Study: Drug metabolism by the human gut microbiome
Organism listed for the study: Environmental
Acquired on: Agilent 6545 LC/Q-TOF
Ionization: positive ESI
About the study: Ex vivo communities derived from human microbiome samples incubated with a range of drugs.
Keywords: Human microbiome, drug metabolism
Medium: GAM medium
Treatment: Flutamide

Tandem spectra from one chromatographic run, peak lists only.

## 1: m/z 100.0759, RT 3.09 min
100.3433 12
100.0743 100

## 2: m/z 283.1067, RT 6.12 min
247.0704 44
219.0697 31
204.1337 45
193.0213 38
189.1024 85
184.0714 63
168.0695 49
162.0238 45
159.0925 54
149.9906 61
145.0679 52
138.1128 31
128.0464 65
126.1284 56
124.0473 93
120.0777 67
120.0280 65
118.0646 45
111.0778 59
110.9606 95
109.0638 100
107.0228 57

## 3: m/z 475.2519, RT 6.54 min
291.0716 6
282.0498 7
273.0654 8
269.0741 4
269.0439 6
268.0525 8
267.0467 25
266.0883 7
265.0869 14
249.1194 63
237.0531 4
228.1419 4
227.1397 8
225.0622 4
220.0481 4
219.0430 36
217.0383 5
183.0987 7
182.0996 15
181.0961 100
143.0811 4
130.0640 10

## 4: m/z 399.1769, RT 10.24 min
313.1227 65
296.1883 48
281.0715 89
259.0185 48
254.0578 62
240.1020 57
237.2335 73
223.0835 53
221.0730 49
204.0994 91
184.0735 69
182.0791 45
181.0764 87
171.1014 57
151.0872 42
151.0226 47
130.0648 82
124.0046 100
123.0574 42
120.0769 75
107.0100 58
106.0640 68

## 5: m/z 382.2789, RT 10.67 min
282.1624 41
243.0029 35
242.0618 35
234.1070 28
227.0654 27
223.0634 45
204.0730 76
204.0512 58
201.0245 32
178.0696 39
168.0797 45
163.1201 29
160.0739 41
158.0814 78
156.0800 37
140.0059 54
122.0639 32
120.0803 100
115.0694 49
113.1137 33
106.0716 71
105.0707 38

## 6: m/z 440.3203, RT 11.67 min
422.1485 100
382.2317 40
379.1828 39
347.1991 45
289.1266 55
287.0987 43
274.1024 54
270.1080 38
241.0934 63
238.0962 42
227.1517 72
215.0790 40
210.0731 40
201.9188 49
197.1075 41
178.0925 40
170.0633 46
169.0699 53
140.0669 51
134.0680 57
115.0758 66
103.0557 45

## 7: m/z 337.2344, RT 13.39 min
291.2760 39
262.0700 33
247.0170 23
245.0861 33
244.0798 23
232.1638 23
229.0998 29
209.0814 37
196.0368 28
195.1260 26
195.0571 24
193.1323 26
178.1163 39
156.0847 30
141.0650 22
132.9294 35
123.0800 59
119.0843 42
110.0434 35
109.0745 100
107.0851 54
105.0669 27

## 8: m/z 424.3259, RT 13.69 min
319.2239 14
313.1906 24
241.1698 15
237.1347 20
232.0995 12
220.1678 18
210.1114 18
208.1260 30
192.0173 13
182.9268 27
179.1514 34
177.0735 18
164.1410 20
163.0485 26
162.1309 15
151.1120 28
149.0932 24
140.1414 26
116.0855 13
115.0751 100
105.0701 17
101.0963 36

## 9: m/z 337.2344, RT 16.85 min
319.2075 29
308.1875 81
302.3119 8
291.1404 12
221.7656 24
197.1172 17
170.9084 47
169.0495 29
167.0347 4
166.0344 36
160.1194 13
156.9191 7
153.0222 100
136.0770 54
124.1103 39
123.0809 69
112.0406 6
111.0281 65
109.0331 9
107.0876 9
107.0480 7
106.8501 6

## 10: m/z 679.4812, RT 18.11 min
292.2345 31
291.2309 38
248.2096 46
247.2047 50
209.1145 5
193.1228 6
178.1264 4
177.1112 14
167.1073 4
166.0937 7
165.0899 15
163.1114 5
149.0951 16
148.0840 10
147.0808 14
135.0783 7
134.0880 11
133.0855 100
131.0696 7
122.0688 14
121.0643 36
107.0489 5

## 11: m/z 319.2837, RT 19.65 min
285.2024 43
260.2893 37
197.0745 42
171.0784 26
161.1084 14
149.0202 79
141.0692 73
135.1171 30
135.0808 100
134.1010 19
124.0808 52
123.0229 9
121.0990 26
111.0438 36
106.0819 11
106.0614 89
105.0672 79

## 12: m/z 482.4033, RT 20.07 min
465.3822 9
368.3074 12
322.2653 19
272.1032 15
245.1016 7
226.0908 15
224.0794 8
216.1088 7
203.0788 9
196.0833 8
187.0670 15
181.0994 13
177.1074 13
159.0777 7
158.0546 22
149.1264 7
149.0211 12
133.0861 100
131.0479 10
120.0799 7
115.0838 10
115.0589 18

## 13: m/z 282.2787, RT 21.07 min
234.7787 59
196.0697 96
141.0690 46
134.0984 30
132.0443 66
121.1243 7
119.0873 26
118.0804 100
113.0285 38
110.1016 22
107.9317 13

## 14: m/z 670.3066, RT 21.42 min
654.4910 13
653.3524 10
653.2802 36
597.4205 15
597.2110 100
549.4919 26
541.1519 87
485.0949 20
465.1180 19
427.8496 16
409.0609 71
405.2473 17
352.9934 27
329.0974 33
307.1346 11
273.0277 22
272.2679 12
255.0263 8
229.1356 13
221.1093 24
205.0100 20
184.0380 27

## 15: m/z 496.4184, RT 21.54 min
484.0856 7
443.4310 12
436.3167 8
429.9401 18
402.8396 13
251.0252 28
238.0944 24
220.1988 13
212.0673 20
202.1652 49
196.0538 17
193.1712 15
190.0557 29
188.0689 31
177.1085 45
159.0793 27
157.0612 21
135.1011 37
133.0842 100
126.0554 28
125.1306 22
124.9478 10

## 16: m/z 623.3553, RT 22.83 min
587.3304 48
545.3191 30
527.2992 55
313.0609 54
307.1060 56
301.0601 28
299.0528 100
297.0398 52
295.0562 21
261.0931 49
239.0680 38
211.0775 40
176.0690 33
157.0471 36
155.0320 49
153.0561 61
151.1511 69
149.0218 91
147.1144 41
133.0225 24
123.0807 30
109.0661 24

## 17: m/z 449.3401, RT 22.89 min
384.2568 18
374.7412 15
366.7051 41
313.7203 16
274.3335 11
238.0968 22
235.1139 12
225.0884 25
224.1166 12
223.1080 78
213.0968 42
197.0978 38
187.1936 11
187.0751 84
185.0956 42
183.0806 100
173.0588 14
153.0647 40
148.0495 15
111.0805 11
109.0930 10
107.0845 75

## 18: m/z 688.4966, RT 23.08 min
561.3001 8
497.4099 18
465.3543 11
462.7269 7
422.3125 13
397.2196 30
369.8076 11
363.3033 9
357.0814 7
343.7456 11
341.0416 7
245.1356 19
239.2366 50
229.1944 12
227.1305 77
212.0745 16
211.7635 9
171.1013 100
153.0885 17
143.1056 21
125.0942 44
107.0807 8

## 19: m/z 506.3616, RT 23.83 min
464.3453 30
447.3232 57
291.1251 27
251.1026 48
251.0031 18
236.0848 30
225.0942 21
223.1074 31
223.0725 100
221.0982 42
213.1174 19
210.0660 33
205.9169 14
199.0686 61
197.0930 20
197.0587 25
192.0993 12
167.0887 13
157.0656 56
153.0690 17
133.0265 21
111.1175 21

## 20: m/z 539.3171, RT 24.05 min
432.2970 14
265.0664 23
251.1055 100
247.1090 13
239.1057 17
238.1000 14
237.0906 20
233.0968 46
225.0881 62
223.1108 18
221.0998 20
219.0765 12
209.0952 26
197.0610 14
196.0855 16
187.0759 35
186.0641 18
161.1302 15
157.0662 20
147.0439 18
109.1022 21
100.0329 15

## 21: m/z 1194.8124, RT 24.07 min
1194.8243 32
1137.6918 9
1044.7025 13
980.7513 9
899.5992 14
897.4858 19
843.5328 32
841.4083 43
836.9087 23
790.6329 9
788.4563 11
787.4583 11
785.3531 43
731.4186 42
729.2875 100
676.3600 8
675.3544 43
662.0330 9
619.2848 37
581.2226 16
563.2249 50
291.2326 16

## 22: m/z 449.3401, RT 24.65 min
294.1606 15
239.0660 21
235.1095 27
228.1783 17
225.0912 27
224.0821 14
223.0736 22
213.0842 57
211.0702 55
197.0976 13
197.0584 16
196.0824 19
195.0733 22
193.0998 22
187.0769 100
184.0506 19
182.0731 20
147.0400 25
143.0542 19
133.0308 14
123.1146 16
115.0553 30

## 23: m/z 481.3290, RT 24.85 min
394.7971 4
303.0754 13
253.0837 6
225.0989 9
218.8321 5
218.7692 100
214.7763 16
211.0563 23
199.0374 49
197.0941 61
196.8193 9
192.0908 14
183.0786 37
171.0788 14
171.0423 37
170.0967 21
158.0653 22
143.0473 37

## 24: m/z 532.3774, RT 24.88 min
447.3259 78
446.5132 18
433.7365 11
376.0016 24
308.0987 46
303.1661 17
279.0234 20
265.1125 10
251.1042 100
250.0887 11
235.1144 41
225.0989 10
223.0735 59
194.0715 13
179.0842 19
173.0588 15
159.0400 11
157.0673 17
133.0832 32
109.1021 44
107.0881 18
102.1250 29

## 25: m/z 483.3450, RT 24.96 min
394.2419 8
392.8479 24
389.9711 47
354.3126 52
306.9882 6
258.2732 10
215.0719 13
213.0970 31
209.0939 10
203.0515 22
202.0267 11
201.0544 97
196.2029 17
196.1069 18
196.0831 78
191.9402 19
188.0424 8
175.0697 91
175.0254 6
173.0570 85
171.0426 100
137.1305 65

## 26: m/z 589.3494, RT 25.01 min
571.3463 15
527.3137 4
459.3208 7
446.3083 7
435.3223 5
413.2460 10
315.0989 4
296.0515 4
293.0696 6
253.0808 5
242.0782 8
237.0925 13
235.0719 7
226.0933 16
225.0889 8
224.0807 7
156.0401 5
155.0337 100
133.0265 5
127.0364 13
125.0939 5
107.0840 4

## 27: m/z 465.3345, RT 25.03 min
437.3590 78
435.3294 62
388.4134 16
292.7898 20
283.1908 19
259.0582 45
237.0881 100
223.0939 35
222.1337 15
209.0939 43
202.8527 28
199.0758 79
198.0654 35
195.0846 32
171.0846 65
165.0777 32
159.0436 80
145.0633 98
143.0858 75
123.1182 62
109.0993 72
107.0846 71
